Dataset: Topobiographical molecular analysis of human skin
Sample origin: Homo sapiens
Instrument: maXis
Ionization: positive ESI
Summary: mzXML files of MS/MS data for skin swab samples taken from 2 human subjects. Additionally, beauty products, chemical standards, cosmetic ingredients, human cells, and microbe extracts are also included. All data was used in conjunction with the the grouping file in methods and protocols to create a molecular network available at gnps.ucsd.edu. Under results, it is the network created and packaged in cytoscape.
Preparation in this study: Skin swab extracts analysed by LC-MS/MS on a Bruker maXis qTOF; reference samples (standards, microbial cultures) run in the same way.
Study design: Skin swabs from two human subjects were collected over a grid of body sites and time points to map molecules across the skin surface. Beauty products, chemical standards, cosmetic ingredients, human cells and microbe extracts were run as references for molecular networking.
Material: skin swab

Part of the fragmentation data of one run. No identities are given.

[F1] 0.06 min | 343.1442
m/z intensità
163.0739 100
105.0323 35
164.0778 12
106.0338 8
107.0395 3
305.1502 3
318.1106 3
154.9956 3
204.9927 3
261.0255 3
289.0556 3
316.9628 3
166.0802 3
301.1417 3
322.1409 3

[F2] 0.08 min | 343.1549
m/z intensità
163.0743 100
105.0329 31
164.0765 12
106.0378 7
289.1739 3
323.1800 3
238.0364 3
302.0601 3
131.0818 3
301.1382 3
327.1810 3
125.0570 2
283.0200 2
133.0880 2
310.2452 2
293.0885 2
314.1973 2

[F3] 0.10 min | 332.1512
m/z intensità
149.0593 100
105.0336 18
150.0615 15
315.1198 9
235.0857 5
288.1066 5
106.0385 5
212.8373 4
241.8428 4
178.9927 4
225.1190 4
205.1208 4
209.1150 4
273.0356 4
291.0262 4
112.9925 4
274.9377 4
293.0171 4
313.2079 4
151.0631 4
288.0560 4
329.9055 4
216.0076 3

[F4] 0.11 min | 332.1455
m/z intensità
149.0586 100
105.0325 21
150.0619 16
315.1232 8
313.2114 6
151.1046 5
283.0536 5
215.8849 5
197.0050 4
249.2479 4
293.0443 4
316.1230 4
151.0606 4
273.9924 4
327.8863 4
211.0659 4
286.0955 4

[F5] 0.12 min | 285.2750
m/z intensità
285.2780 100
283.2637 21
283.1501 21
265.2474 13
248.2429 12
137.0342 10
111.0796 9
201.1763 9
125.0970 9
200.1793 9
195.1759 8
199.1707 8
250.2281 8
254.9042 8
103.0759 8
157.1340 8
239.9512 8
183.0681 8
283.1055 8
107.0865 7
111.1152 7
149.1291 7
237.1814 7
262.1541 7
268.2632 7
252.1817 7
265.1337 7
187.1743 7

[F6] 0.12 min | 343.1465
m/z intensità
163.0747 100
105.0324 60
164.0795 29
106.0354 8
204.0685 4
154.0317 4
169.1896 4
98.9264 4
131.9711 4
169.0241 4
165.0780 4
273.1834 4
271.1138 4
187.9884 3
107.0383 3

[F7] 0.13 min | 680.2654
m/z intensità
365.1348 100
337.1007 39
366.1371 16
338.1086 10
367.1370 5
163.0782 3
465.0314 3
643.2420 3
640.1799 3
215.0269 3
339.1013 3
339.1303 3
105.0331 3
215.0648 3
239.1235 3
482.9023 3
526.0783 3

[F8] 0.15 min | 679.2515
m/z intensità
365.1346 100
337.1038 49
366.1368 30
338.1046 18
367.1395 11
335.8179 5
364.2448 5
366.0037 5
233.0812 4
365.1902 4
368.1494 4
547.5385 4
243.0905 4
361.1740 4
507.0380 4
676.8954 4
283.9273 4
335.2097 4
373.0587 4
377.0282 4
524.5704 4
595.8776 4
397.0327 4

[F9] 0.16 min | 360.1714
m/z intensità
163.0746 100
105.0343 40
164.0770 14
343.1532 6
309.0699 4
344.1521 4
237.0255 3
299.0135 3
329.1946 3
106.0402 3
229.0769 3
232.0716 3
261.1060 3
292.0957 3
301.1388 3
331.2060 2

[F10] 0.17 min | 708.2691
m/z intensità
365.1358 100
366.1372 20
367.1415 12
636.5537 6
609.9711 6
361.9566 5
561.4379 5
280.8037 5
470.9499 5
510.0869 5
550.2122 5
279.9848 5
314.9662 5
342.9416 4
423.9610 4
566.9725 4
578.8501 4
587.7579 4
594.0543 4

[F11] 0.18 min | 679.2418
m/z intensità
365.1345 100
337.1026 59
366.1373 15
367.1396 12
338.1058 12
339.1133 7
243.0928 6
267.0602 6
337.9782 4
342.0768 4
311.1916 3
369.1865 3
519.7683 3
545.9579 3
335.1879 3
344.1576 3
414.8529 3
556.7509 3

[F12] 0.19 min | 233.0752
m/z intensità
233.0757 100
209.0626 13
188.0240 12
179.0076 12
221.1012 9
219.0690 9
207.9896 8
208.9783 8
173.0883 8
218.0726 8
105.0334 7
160.9980 7
181.0081 7
190.9621 7
209.9727 7
191.0704 7
199.0614 7
197.0128 6
215.0198 6

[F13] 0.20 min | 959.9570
m/z intensità
959.9619 100
846.4402 9
887.3962 8
760.5237 8
305.9286 7
690.4576 7
712.8228 7
716.7987 7
724.1738 7
332.1046 7
391.0103 7
391.8993 7
522.9230 7
554.8711 7
806.2092 7
387.8755 7
810.0298 7
859.5281 7
448.9750 6
825.7966 6
262.0157 6
281.0468 6
364.9143 6
542.9700 6
847.4065 6
853.5233 6
318.8414 6
831.7319 6

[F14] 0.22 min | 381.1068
m/z intensità
203.0520 100
381.1057 37
204.0577 10
338.1107 5
143.0198 5
274.1188 5
356.2675 5
317.0194 4
379.0364 4
204.1169 3
227.0202 3
178.0618 3
200.0377 3
273.9858 3
290.0881 3
301.0727 3
213.9845 3
202.0939 3
215.0824 3
280.8936 3
286.0551 3
300.0352 3
256.9940 3
286.9873 3
307.0946 3
308.0807 3
278.1414 3
303.3330 3

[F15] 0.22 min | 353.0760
m/z intensità
353.0764 100
265.0204 37
158.0315 22
203.0507 22
351.1179 17
283.0355 16
219.0220 16
173.0444 15
98.9739 14
249.0878 14
308.0663 14
281.0714 14
204.0539 14
248.0514 14
351.0667 14
292.1204 13
189.0178 13
237.0376 12
110.9937 12
127.0077 12
129.0322 12
171.0567 12
241.0551 12
249.0633 11
301.0623 11
268.1529 11
308.1046 11
190.9907 10

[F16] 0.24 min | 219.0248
m/z intensità
219.0253 100
200.0431 13
191.0354 8
203.0510 6
209.0486 6
105.0341 5
98.9739 4
150.0117 3
110.9762 3
193.0293 3
201.0480 3
177.0565 2
110.0697 2
129.0990 2
143.0832 2
152.0323 2
158.0300 2
171.0151 2
210.0356 2
149.0441 2
152.9824 2
159.0095 2
178.9969 2
189.0394 2
190.0028 2
192.0224 2
201.1212 2
171.9915 2

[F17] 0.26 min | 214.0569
m/z intensità
214.0587 100
110.0707 13
156.0815 10
192.0677 8
122.0669 6
155.1143 6
152.0322 6
187.0410 5
193.0557 5
195.0821 5
197.0279 5
140.0058 5
157.0866 5
174.9896 5
192.0416 5
197.1361 5
211.0081 5
116.0690 5
138.0672 5
161.0206 5
171.0540 5
178.0405 5
212.0949 5
122.9626 4
139.0407 4
192.9996 4
170.0331 3

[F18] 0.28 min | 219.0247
m/z intensità
219.0260 100
130.0466 12
200.0485 10
115.0858 9
191.0415 9
207.0160 7
162.0414 6
183.0520 6
139.0479 5
204.0118 5
98.9759 5
202.0685 5
129.1012 5
147.0195 5
193.0155 5
200.0991 5
203.0636 5
110.9728 4
145.0614 4
177.0313 4
138.0532 4
155.0451 4
201.0241 4
201.1256 4
122.0406 4
175.1160 4
192.0555 4
194.9954 4

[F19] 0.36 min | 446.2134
m/z intensità
132.1018 100
106.0482 27
149.0594 23
133.1019 12
105.0346 11
163.0756 10
268.1054 9
267.0834 9
107.0477 9
210.1253 8
311.0757 8
205.1065 8
134.0466 8
164.0742 8
233.0764 8
302.9625 8
185.0235 8
203.0465 8
253.1171 8
315.1261 8
329.0428 8
130.0530 7
168.0717 7
290.9244 7
295.9682 7
309.2060 7
318.1176 7
337.1086 7

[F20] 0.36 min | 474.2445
m/z intensità
132.1017 100
163.0738 27
133.1032 13
164.0780 7
134.0414 7
105.0313 5
145.0477 4
338.1021 4
167.0850 3
206.9899 3
285.1478 3
123.0463 3
236.0070 3
348.0544 3
117.0348 3
127.0412 3
156.0740 3
165.0517 3
271.0810 3
279.0538 3
314.0421 3
357.0257 3
375.0039 3
137.0737 3
318.0544 3
344.1559 3
427.0979 3
130.0513 2

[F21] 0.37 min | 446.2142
m/z intensità
132.1015 100
163.0732 17
149.0582 16
130.0499 16
133.1049 16
203.0565 12
319.0469 12
315.1242 11
106.0514 8
317.1325 8
185.0099 8
349.1061 8
148.0602 7
202.0316 7
105.0314 7
175.0712 7
311.2053 7
136.0700 7
443.3267 7
181.1042 6
199.1146 6
264.0405 6
270.0019 6
114.0728 6
286.1289 6
225.0115 6
257.0161 6
267.1185 6

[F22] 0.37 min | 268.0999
m/z intensità
136.0621 100
268.1021 97
139.0476 31
121.0410 16
248.1171 15
137.0636 13
137.0491 11
132.1002 11
182.0773 10
213.0548 8
198.9659 7
248.0721 7
130.0937 6
159.0763 6
260.0594 6
110.0676 6
129.0683 6
231.0548 6
232.0774 6
128.9825 6
228.9893 6
250.1368 6
190.0630 6
119.0390 5
123.0573 5
135.0261 5
155.0821 5
191.1005 5

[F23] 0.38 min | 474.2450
m/z intensità
132.1013 100
163.0744 38
164.0790 14
133.1051 11
105.0332 10
130.0456 6
343.1481 5
192.0361 4
136.0770 3
158.0924 3
347.0365 3
111.0586 3
134.1090 3
110.0698 3
278.0816 3
296.0366 3
314.0986 3
325.1133 3
380.1265 3
162.0794 3
269.0358 3
364.0472 3
413.2304 3
129.0412 2
269.0847 2
278.0451 2
341.0221 2
344.1559 2

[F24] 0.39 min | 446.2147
m/z intensità
132.1015 100
149.0593 23
133.1010 14
105.0320 10
106.0471 9
203.0531 8
159.0754 8
182.0822 7
446.2135 7
111.0943 6
267.0861 6
315.1283 6
315.0522 5
122.1087 5
130.0958 5
130.0504 5
177.1080 5
317.0615 5
379.1658 5
427.1966 5
186.0065 5
186.9703 5
273.9068 5
139.9988 4
283.1304 4
319.1325 4
121.0433 4
163.0746 4

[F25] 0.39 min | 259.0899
m/z intensità
130.0493 100
132.1013 88
257.2427 16
131.0539 8
133.1017 6
259.0905 5
225.1474 5
257.1249 5
164.0673 4
197.1333 4
241.0757 4
139.9494 3
177.0551 3
193.1231 3
257.0683 3
99.0477 3
129.0485 3
173.0097 3
218.9688 3
224.1713 3
132.0510 3
220.2121 3
132.0756 3
155.0623 3
173.0804 3
192.9988 3
194.0443 3
195.1215 3

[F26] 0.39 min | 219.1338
m/z intensità
132.1007 100
130.0474 41
219.1331 17
133.1065 14
176.1138 12
217.1516 12
157.0826 8
160.9903 8
109.0439 7
149.0247 7
175.0808 7
217.1109 7
144.0431 7
176.0802 7
196.0156 7
217.0806 7
132.0432 6
148.0627 6
185.0830 6
193.0044 6
133.0627 6
153.0537 6
202.1277 6
97.0607 6
128.9851 6
174.9897 5
186.0536 5
192.0471 5

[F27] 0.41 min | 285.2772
m/z intensità
152.0557 100
285.2779 36
135.0279 22
270.1076 18
124.0408 17
110.0339 16
257.2458 11
210.0705 10
255.0185 9
99.0431 9
229.0767 9
135.0677 8
167.1348 8
222.0671 8
253.1772 8
283.1359 8
107.0440 8
110.9790 8
130.0504 8
105.0393 8
106.0278 8
121.0258 8
121.0411 8
197.0803 8
217.1516 8
114.0962 7
120.0632 7
153.0484 7

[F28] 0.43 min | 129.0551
m/z intensità
101.0775 100
104.0088 90
112.0468 90
129.0588 86
103.0539 79
118.0436 79
113.0601 76
111.0440 72
127.0359 65

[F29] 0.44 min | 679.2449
m/z intensità
365.1345 100
337.1028 65
338.1084 14
367.1371 9
334.1586 8
584.9936 7
344.0912 7
465.8766 7
245.0815 6
345.1652 6
414.1567 6
163.0706 6
234.0139 6
323.1408 6
120.0807 5
215.0241 5
363.1793 5
384.0245 5
549.0654 5
609.1120 5
365.9939 5
366.1378 5

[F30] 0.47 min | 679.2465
m/z intensità
365.1342 100
337.1047 45
366.1419 20
338.1126 14
367.1434 9
381.0966 7
211.0690 7
503.0797 7
546.4879 7
457.1428 6
484.1925 6
132.1151 6
272.0217 6
361.1855 6
339.1526 5
341.1841 5
383.1409 5
299.1305 5
362.1863 5
364.1387 5
464.1064 5
500.0697 5
548.9985 5
237.0776 5
387.9698 5
657.1891 5
339.1129 3

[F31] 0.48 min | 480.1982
m/z intensità
166.0860 100
120.0799 52
267.0845 14
123.0422 7
214.0430 7
312.1853 7
321.0967 7
389.0791 7
175.1084 6
105.0130 6
175.0716 6
211.0980 6
241.0400 6
277.0057 6
295.1894 6
201.0752 6
269.9763 5
274.0652 5
310.0462 5
316.9951 5
337.0938 5
103.0501 5
110.0721 5
117.0652 5
119.0721 5
121.0391 5
149.0628 5
179.0051 5

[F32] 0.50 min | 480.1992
m/z intensità
166.0847 100
120.0800 45
167.0877 27
139.0495 14
365.1369 14
121.0817 10
237.0817 10
337.1041 10
149.0612 8
319.0919 8
337.1965 7
381.1120 7
148.0725 7
190.0056 7
233.0630 7
238.0979 7
390.0440 7
360.6830 7
134.0462 6
267.1675 6
268.1615 6
324.1245 6
383.1679 6
396.1815 6
107.0477 6
152.9726 6
257.0738 6
238.9577 6

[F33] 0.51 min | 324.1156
m/z intensità
192.0748 100
285.2747 39
166.0867 21
193.0771 18
120.0784 16
303.2839 12
302.9660 9
150.0661 8
283.2608 8
266.0732 8
304.1402 8
159.0753 8
182.0783 8
234.0381 7
244.1081 7
144.0526 7
161.1189 7
263.0354 7
97.9992 6
163.0375 6
167.0886 6
224.0195 6
253.0570 6
264.1342 6
286.0482 6
289.0453 6
121.0821 6
130.0504 6

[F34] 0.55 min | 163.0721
m/z intensità
120.0803 100
163.0749 30
103.0525 23
105.0342 17
131.0495 7
149.0599 6
118.0675 3
136.0772 3
107.0498 3
81.9193 3
127.0738 3
145.0807 3
161.0939 3
106.0372 3
141.9772 3
119.8434 3
119.9740 3
125.0593 3
160.0761 3
134.0969 2
139.9801 2
93.0697 2

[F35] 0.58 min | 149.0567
m/z intensità
149.0585 100
105.0330 31
117.0242 9
109.0856 9
93.0697 8
131.0683 8
132.0420 8
99.0788 8
103.0531 8
131.0482 7
132.0032 7
128.0065 7
132.0740 6

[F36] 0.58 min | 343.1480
m/z intensità
163.0746 100
105.0335 63
164.0772 16
120.0798 8
166.0853 8
106.0381 8
221.0628 5
227.0885 5
299.1476 5
158.9938 4
101.0597 4
334.0642 4
150.9874 4
156.0742 4
165.0825 4
177.0447 4
281.0904 4
192.0473 4
239.0653 4
243.0255 4
166.9988 3
167.0579 3
167.0818 3
197.0777 3
212.0956 3
256.2712 3
303.0660 3
310.2121 3

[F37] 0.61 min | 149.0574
m/z intensità
149.0588 100
105.0324 19
113.0589 7
115.0688 7
131.0465 6
131.0692 6
132.0025 5
103.0567 5
105.0666 5
111.0398 5
115.0304 5
132.0624 5
128.0200 4
133.0572 4
147.0588 4
107.0523 4
135.1001 4
116.0262 4
123.0750 4
145.0686 4
147.1111 4
106.0339 4
146.9629 4
107.0748 4
112.9544 4
129.0912 4
110.0046 3
130.0486 3

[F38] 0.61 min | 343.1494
m/z intensità
163.0747 100
105.0324 53
164.0778 12
197.0725 9
166.0889 6
309.2130 5
319.0829 5
341.1008 4
123.0420 4
198.0864 4
229.9803 4
307.2200 4
106.0319 4
109.9718 3
167.0859 3
181.0508 3
263.0562 3
324.6721 3
327.0588 3
104.8743 3
130.9362 3
169.0479 3
221.1247 3
243.0470 3
165.0791 3
208.1069 2
341.2005 2

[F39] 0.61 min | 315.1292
m/z intensità
149.0584 100
105.0332 17
150.0600 11
271.0582 5
199.9656 5
211.1005 4
219.0454 4
305.1293 4
243.0873 4
114.8449 4
122.0648 4
127.0704 4
136.8970 4
295.1960 4
276.0530 4
166.0955 4
245.0254 4
274.0253 4
297.1220 4
139.0829 3
296.1598 3
297.1597 3
298.1270 3
313.1093 3
151.0704 3
220.1443 3
256.2360 3
280.1925 3

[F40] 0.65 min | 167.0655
m/z intensità
120.0800 100
103.0538 21
121.0831 16
167.0676 13
131.0470 6
107.0488 5
149.0607 3
105.0345 3
119.0741 3
104.0560 3
150.0645 3
165.0518 3

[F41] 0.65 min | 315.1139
m/z intensità
149.0594 100
105.0321 35
150.0632 21
248.9780 4
296.9816 4
106.0471 4
147.0798 4
110.9749 4
228.0998 4
300.1351 4
138.0882 4
151.0669 4
181.0535 4
278.0784 4
201.0420 4
272.0345 4
311.0617 4
201.0946 4
203.9408 4
240.9872 4
294.9943 4
295.0455 4
96.9726 3
152.9431 3
226.9872 3
270.0674 3
277.0350 3
297.1392 3

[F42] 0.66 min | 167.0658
m/z intensità
120.0797 100
103.0532 19
167.0673 12
121.0834 11
131.0490 5
149.0571 4
107.0491 4
118.0631 4
133.0282 4
123.0429 3
104.0547 3
112.0182 3
165.0798 3
91.0173 2
124.9925 2
150.9702 2
102.0427 2
119.0328 2
147.9756 2
110.0678 2
121.0630 2
150.0653 2

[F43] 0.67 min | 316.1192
m/z intensità
149.0592 100
105.0325 31
150.0613 18
157.0493 8
208.0669 7
225.0772 7
179.9530 6
90.0299 6
245.0316 6
152.0004 6
279.0506 5
229.1249 5
269.9399 5
221.1100 5
228.8691 5
260.0467 5
279.2366 5
106.0361 5
167.1014 5
181.0829 5
271.2645 5
183.1138 5
301.1141 5
139.0360 4
179.0634 4
177.0892 4

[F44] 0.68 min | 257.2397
m/z intensità
163.0746 100
239.1283 74
239.1667 41
138.0205 32
238.0304 32
126.0439 30
167.0295 30
203.1495 29
116.0669 28
178.9996 28
222.0787 28
124.0386 27
198.0193 27
231.9989 27
250.0836 27
117.0937 26
122.0736 26
139.1101 26
163.0300 26
200.0697 26
201.1821 26
241.1444 26
247.1029 26
115.0752 24
153.0519 24
157.0790 24
215.1962 24
231.9262 24

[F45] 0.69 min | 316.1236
m/z intensità
149.0590 100
105.0338 27
150.0628 19
191.0484 6
242.0594 6
173.1223 6
255.1584 6
285.1078 5
263.0983 5
144.0480 5
144.1028 5
145.0734 5
272.0543 5
186.0581 5
262.9822 5
106.0360 5
177.0943 5
178.0964 5
279.0607 5
307.6733 5
129.0232 4
135.1094 4
230.0468 4
243.1307 4
262.1478 4
274.0123 4
275.0763 4
276.0003 4

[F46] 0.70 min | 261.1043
m/z intensità
242.1547 100
173.0151 60
173.9945 57
175.0425 55
216.0253 55
231.1065 55
117.0887 53
173.0610 53
218.0756 53
227.1401 53
197.1335 51
209.0605 51
245.0100 51
245.0691 51
259.0475 51
155.0971 49
198.1397 49
244.1394 49
116.9790 47
193.0377 47
202.1816 47
207.1418 47
195.0622 45
207.0703 45
183.0978 43
209.1180 43
123.0509 40
173.1407 40

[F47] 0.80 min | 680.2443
m/z intensità
365.1340 100
337.1020 63
366.1351 38
338.1081 28
339.1064 10
367.1404 9
338.0546 8
333.1632 7
339.1521 6
321.1993 6
663.2877 6
585.6328 6
277.0812 6
291.0973 6
546.1571 5
345.1501 5
374.1112 5
424.0219 5
572.1342 5

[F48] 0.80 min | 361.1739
m/z intensità
163.0739 100
105.0331 35
164.0772 18
346.1185 5
209.0488 5
181.0374 4
339.0204 4
207.0100 4
231.0609 4
287.1522 4
282.0808 4
283.2206 4
301.1330 4
303.0905 4
106.0400 4
107.0394 4
204.1423 4
226.1193 4
261.0928 4
337.0866 4
359.2267 4
165.0823 3
178.9994 3
203.0785 3
167.0679 3
199.0781 3
238.9974 3
276.9720 3

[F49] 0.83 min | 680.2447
m/z intensità
365.1352 100
337.1042 90
366.1364 30
338.1089 13
367.1404 8
339.1122 5
564.0317 5
457.0999 5
308.9615 4
276.1457 4
278.0221 4
330.7691 4
372.0916 4
526.1644 4
155.9922 4
250.9804 4
376.1293 4
403.0769 4
189.0258 4
213.0695 4
225.1041 4
273.0883 4
340.0794 4
366.0569 4

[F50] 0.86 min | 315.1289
m/z intensità
149.0584 100
105.0317 35
150.0630 13
157.0879 5
269.1695 5
141.1136 5
243.9698 5
251.0778 5
233.0749 5
243.1461 5
255.0279 5
274.0054 5
108.0910 4
181.0828 4
207.0071 4
244.9786 4
236.0864 4
249.0343 4
106.0482 4
125.0614 4
153.1274 4
205.0338 4
111.0817 4
137.0341 4
198.0723 4
244.0770 4
271.1628 4

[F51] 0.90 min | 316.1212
m/z intensità
149.0588 100
105.0329 29
150.0614 23
157.0787 12
106.0358 10
221.0923 6
230.0618 6
98.9897 6
225.1011 6
105.8723 5
163.0706 5
256.0260 5
151.0069 5
153.0267 5
203.1042 5
233.0721 5
155.0030 4
171.0983 4
219.0602 4
263.1627 4
301.0934 4
